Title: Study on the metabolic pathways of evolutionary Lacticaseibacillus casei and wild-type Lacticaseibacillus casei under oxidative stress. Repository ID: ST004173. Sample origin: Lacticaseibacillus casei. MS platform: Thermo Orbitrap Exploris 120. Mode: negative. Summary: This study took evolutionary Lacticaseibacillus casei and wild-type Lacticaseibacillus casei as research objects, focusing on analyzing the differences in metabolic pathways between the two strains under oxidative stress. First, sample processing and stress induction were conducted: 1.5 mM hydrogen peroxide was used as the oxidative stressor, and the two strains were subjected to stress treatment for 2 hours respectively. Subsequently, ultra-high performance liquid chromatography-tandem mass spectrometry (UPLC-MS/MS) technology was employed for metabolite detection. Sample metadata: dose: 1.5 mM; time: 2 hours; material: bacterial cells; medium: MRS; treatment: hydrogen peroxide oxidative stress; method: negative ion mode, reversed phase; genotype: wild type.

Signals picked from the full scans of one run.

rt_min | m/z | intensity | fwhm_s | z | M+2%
7.49 | 75.0088 | 1.9e6 | 1 | - | -
7.50 | 101.0245 | 1.3e6 | 8 | - | -
7.51 | 87.0088 | 1.6e6 | 5 | - | -
7.51 | 88.0041 | 4.9e5 | 9 | - | -
7.52 | 113.0244 | 6.3e5 | 14 | - | -
7.52 | 118.9925 | 4.2e5 | 8 | - | -
7.53 | 84.9907 | 4.1e5 | 9 | - | -
7.53 | 128.0354 | 7.9e5 | 3 | - | -
7.54 | 101.0245 | 1.4e6 | 2 | - | -
7.55 | 115.9208 | 1.7e6 | 4 | - | -
7.55 | 255.8224 | 4.4e5 | 10 | - | -
7.56 | 257.8193 | 4.1e5 | 11 | - | -
7.56 | 117.0194 | 8.1e5 | 13 | - | -
7.56 | 129.9364 | 6.3e5 | 21 | - | -
7.57 | 163.8975 | 7.3e5 | 17 | - | -
7.58 | 101.0244 | 1.4e6 | 1 | - | -
7.58 | 119.9076 | 6.5e5 | 6 | - | -
7.58 | 173.9263 | 5.7e5 | 20 | - | -
7.59 | 75.0088 | 2.2e6 | 5 | - | -
7.60 | 87.0088 | 1.7e6 | 3 | - | -
7.60 | 127.8703 | 5.6e5 | 4 | - | -
7.61 | 101.0245 | 1.5e6 | 3 | - | -
7.62 | 119.9076 | 6.3e5 | 7 | - | -
7.62 | 96.9601 | 5.2e5 | 11 | - | -
7.62 | 129.0558 | 5.0e5 | 14 | - | -
7.63 | 117.0194 | 7.3e5 | 3 | - | -
7.63 | 113.0245 | 6.0e5 | 2 | - | -
7.64 | 129.0558 | 5.1e5 | 2 | - | -
7.65 | 101.0245 | 1.5e6 | 2 | - | -
7.67 | 91.0037 | 1.1e6 | 16 | - | -
7.67 | 129.0558 | 5.8e5 | 3 | - | -
7.68 | 113.0246 | 5.7e5 | 3 | - | -
7.70 | 113.0245 | 6.6e5 | 4 | - | -
7.70 | 131.0351 | 4.3e5 | 5 | - | -
7.71 | 75.0088 | 2.2e6 | 8 | - | -
7.71 | 117.0194 | 7.3e5 | 4 | - | -
7.72 | 145.9309 | 1.6e6 | 12 | - | -
7.72 | 114.9341 | 5.8e5 | 2 | - | -
7.73 | 131.0350 | 4.1e5 | 2 | - | -
7.73 | 101.0245 | 1.6e6 | 6 | - | -
7.74 | 75.0088 | 2.4e6 | 2 | - | -
7.74 | 87.0088 | 2.2e6 | 9 | - | -
7.75 | 119.9076 | 4.3e5 | 10 | - | -
7.76 | 117.9287 | 1.1e6 | 10 | - | -
7.78 | 117.0194 | 7.3e5 | 1 | - | -
7.79 | 127.8703 | 9.1e5 | 13 | - | -
7.80 | 131.0350 | 4.3e5 | 5 | - | -
7.80 | 113.0245 | 6.5e5 | 3 | - | -
7.81 | 117.0194 | 7.7e5 | 4 | - | -
7.82 | 88.0040 | 4.4e5 | 20 | - | -
7.83 | 75.0088 | 2.4e6 | 5 | - | -
7.83 | 96.9696 | 1.2e6 | 27 | - | -
7.85 | 96.9601 | 1.5e6 | 2 | - | -
7.85 | 125.8732 | 1.5e6 | 18 | - | -
7.85 | 129.0194 | 5.7e5 | 10 | - | -
7.86 | 113.0244 | 6.7e5 | 7 | - | -
7.87 | 75.0088 | 2.5e6 | 2 | - | -
7.87 | 96.9601 | 1.8e6 | 1 | - | -
7.87 | 87.0088 | 2.4e6 | 9 | - | -
7.88 | 88.0040 | 4.1e5 | 2 | - | -
7.91 | 129.0558 | 7.3e5 | 12 | - | -
7.91 | 87.0087 | 2.5e6 | 2 | - | -
7.91 | 91.0037 | 1.2e6 | 4 | - | -
7.95 | 117.9287 | 6.7e5 | 3 | - | -
7.95 | 117.0193 | 7.4e5 | 4 | - | -
7.97 | 125.8732 | 1.4e6 | 4 | - | -
7.97 | 131.0350 | 4.6e5 | 3 | - | -
